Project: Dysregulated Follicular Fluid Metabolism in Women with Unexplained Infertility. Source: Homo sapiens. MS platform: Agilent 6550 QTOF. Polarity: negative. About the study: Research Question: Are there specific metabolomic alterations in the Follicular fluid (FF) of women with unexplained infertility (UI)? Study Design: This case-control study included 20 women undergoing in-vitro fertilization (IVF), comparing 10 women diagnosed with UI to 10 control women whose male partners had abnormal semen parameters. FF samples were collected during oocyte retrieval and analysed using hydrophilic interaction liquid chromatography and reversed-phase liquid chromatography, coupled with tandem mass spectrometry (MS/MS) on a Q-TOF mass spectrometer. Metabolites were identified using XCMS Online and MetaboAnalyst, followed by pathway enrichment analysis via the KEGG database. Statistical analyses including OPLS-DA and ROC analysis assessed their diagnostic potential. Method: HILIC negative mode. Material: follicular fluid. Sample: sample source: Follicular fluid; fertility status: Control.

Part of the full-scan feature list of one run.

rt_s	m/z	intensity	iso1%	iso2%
598	271.000	4.6e2	-	-
599	228.991	7.6e2	-	-
599	242.988	6.6e2	-	-
599	156.995	6.2e2	-	-
599	238.976	5.8e2	-	-
599	161.007	5.3e2	-	-
599	103.920	4.1e2	-	-
600	191.017	9.9e2	-	-
600	258.996	8.7e2	-	-
600	341.005	6.1e2	-	-
600	342.966	4.0e2	-	-
601	223.025	5.7e2	-	-
601	173.830	4.4e2	-	-
602	233.066	9.8e2	-	-
602	222.999	6.0e2	-	-
602	283.001	5.6e2	-	-
602	134.017	5.3e2	-	-
603	254.912	8.8e2	-	-
603	147.007	7.5e2	-	-
603	178.993	7.1e2	-	-
603	137.016	4.2e2	-	-
603	285.040	2.9e2	-	-
604	166.993	9.6e2	-	-
604	202.995	6.1e2	-	-
604	255.077	5.3e2	-	-
604	286.996	4.1e2	-	-
604	398.208	4.0e2	-	-
604	406.976	2.7e2	-	-
605	190.997	1.1e3	-	-
605	129.018	8.8e2	-	-
605	144.992	7.9e2	-	-
605	234.992	5.7e2	-	-
605	145.009	5.6e2	-	-
606	323.009	7.2e2	-	-
606	152.994	6.4e2	-	-
606	127.000	6.4e2	-	-
606	140.988	6.3e2	-	-
606	196.895	5.4e2	-	-
607	113.024	8.0e2	-	-
607	220.985	5.4e2	-	-
608	176.998	8.2e2	-	-
608	300.993	5.6e2	-	-
608	281.006	4.5e2	-	-
608	305.019	4.5e2	-	-
609	250.993	4.7e2	-	-
609	176.012	3.0e2	-	-
610	259.000	1.1e3	-	-
610	224.996	1.1e3	-	-
610	218.808	3.5e2	-	-
611	121.028	1.2e3	-	-
611	207.004	8.7e2	-	-
611	190.013	8.4e2	-	-
611	205.034	4.7e2	-	-
611	171.017	4.6e2	-	-
612	397.204	1.2e3	-	-
612	164.998	7.6e2	-	-
612	199.002	6.9e2	-	-
612	298.857	5.7e2	-	-
612	314.991	4.5e2	-	-
612	231.930	4.4e2	-	-
612	160.980	3.9e2	-	-
612	313.010	3.8e2	-	-
613	356.982	4.5e2	-	-
613	135.006	3.5e2	-	-
614	335.038	7.3e2	-	-
614	153.018	5.6e2	-	-
614	202.993	5.4e2	-	-
614	155.866	5.4e2	-	-
614	370.993	5.4e2	-	-
614	161.003	4.8e2	-	-
615	244.985	1.1e3	-	-
615	204.928	5.3e2	-	-
616	197.804	1.2e3	-	-
616	186.997	1.0e3	-	-
616	210.962	8.9e2	-	-
616	176.996	7.3e2	-	-
616	218.992	7.3e2	-	-
616	234.003	6.3e2	-	-
616	216.928	5.9e2	-	-
616	267.011	5.3e2	-	-
616	269.001	5.1e2	-	-
617	216.990	8.1e2	-	-
617	151.005	5.9e2	-	-
617	325.180	3.8e2	-	-
618	146.987	8.1e2	-	-
618	152.990	6.9e2	-	-
618	495.181	4.1e2	-	-
619	308.997	9.9e2	-	-
619	254.879	4.6e2	-	-
619	327.026	4.5e2	-	-
619	333.018	4.0e2	-	-
619	314.994	3.5e2	-	-
620	142.991	1.2e3	-	-
620	215.054	7.7e2	-	-
620	307.003	6.6e2	-	-
620	264.106	6.6e2	-	-
620	316.869	5.1e2	-	-
620	164.957	4.8e2	-	-
620	418.076	4.1e2	-	-
621	178.995	8.3e2	-	-
621	319.001	5.8e2	-	-
621	149.005	4.8e2	-	-
622	258.997	1.2e3	-	-
622	338.989	4.3e2	-	-
622	239.014	4.2e2	-	-
623	170.987	1.2e3	-	-
623	202.997	6.8e2	-	-
623	316.990	4.5e2	-	-
623	388.988	3.4e2	-	-
624	280.991	5.2e2	-	-
624	274.995	4.1e2	-	-
624	317.009	3.3e2	-	-
625	273.016	6.9e2	-	-
625	361.079	3.4e2	-	-
626	224.996	1.1e3	-	-
626	204.926	4.8e2	-	-
626	321.022	4.7e2	-	-
626	231.932	4.6e2	-	-
626	264.995	4.5e2	-	-
626	127.039	4.1e2	-	-
629	161.003	5.4e2	-	-
629	104.996	3.9e2	-	-
630	178.991	8.7e2	-	-
630	212.998	6.2e2	-	-
630	128.010	4.1e2	-	-
630	373.008	3.9e2	-	-
631	308.994	9.3e2	-	-
631	118.029	9.3e2	-	-
631	176.043	4.8e2	-	-
631	176.827	4.7e2	-	-
632	398.208	5.4e2	-	-
632	116.928	4.6e2	-	-
632	176.010	4.1e2	-	-
632	113.988	2.7e2	-	-
633	276.991	9.5e2	-	-
633	183.029	5.9e2	-	-
633	222.997	5.1e2	-	-
633	238.049	3.8e2	-	-
633	374.967	3.3e2	-	-
636	254.045	6.9e2	-	-
636	210.998	6.7e2	-	-
636	127.003	6.7e2	-	-
636	314.992	6.0e2	-	-
636	274.984	5.3e2	-	-
637	240.990	7.9e2	-	-
637	257.003	7.6e2	-	-
637	149.003	6.7e2	-	-
637	286.996	6.5e2	-	-
637	171.828	5.0e2	-	-
637	312.173	4.7e2	-	-
637	204.930	4.2e2	-	-
637	296.868	3.7e2	-	-
638	207.000	8.1e2	-	-
638	283.001	5.0e2	-	-
638	153.018	4.7e2	-	-
639	244.983	1.1e3	-	-
639	245.002	8.6e2	-	-
639	330.984	4.6e2	-	-
639	185.002	4.2e2	-	-
639	278.996	4.0e2	-	-
639	409.146	3.6e2	-	-
639	221.118	3.6e2	-	-
640	153.868	1.0e3	-	-
640	341.003	5.8e2	-	-
640	367.003	4.3e2	-	-
640	151.014	4.1e2	-	-
640	327.036	3.9e2	-	-
641	209.000	1.2e3	-	-
641	176.997	9.7e2	-	-
641	103.920	3.1e2	-	-
642	214.996	7.7e2	-	-
642	123.008	6.8e2	-	-
642	176.040	6.1e2	-	-
642	313.011	4.3e2	-	-
643	254.987	7.5e2	-	-
643	248.996	7.1e2	-	-
643	193.087	6.7e2	-	-
643	355.015	5.7e2	-	-
643	356.981	5.6e2	-	-
643	296.992	5.2e2	-	-
643	109.029	4.0e2	-	-
644	254.003	5.9e2	-	-
644	336.988	4.8e2	-	-
644	435.081	3.9e2	-	-
645	323.007	8.4e2	-	-
645	171.017	5.3e2	-	-
645	333.007	4.7e2	-	-
645	369.001	3.8e2	-	-
645	337.031	2.5e2	-	-
647	186.998	1.1e3	-	-
647	240.995	8.3e2	-	-
647	152.991	8.0e2	-	-
647	249.061	6.9e2	-	-
647	207.005	5.9e2	-	-
647	122.975	5.8e2	-	-
647	319.000	5.0e2	-	-
647	115.919	4.2e2	-	-
647	363.006	2.5e2	-	-
648	309.171	1.1e3	-	-
648	218.988	8.8e2	-	-
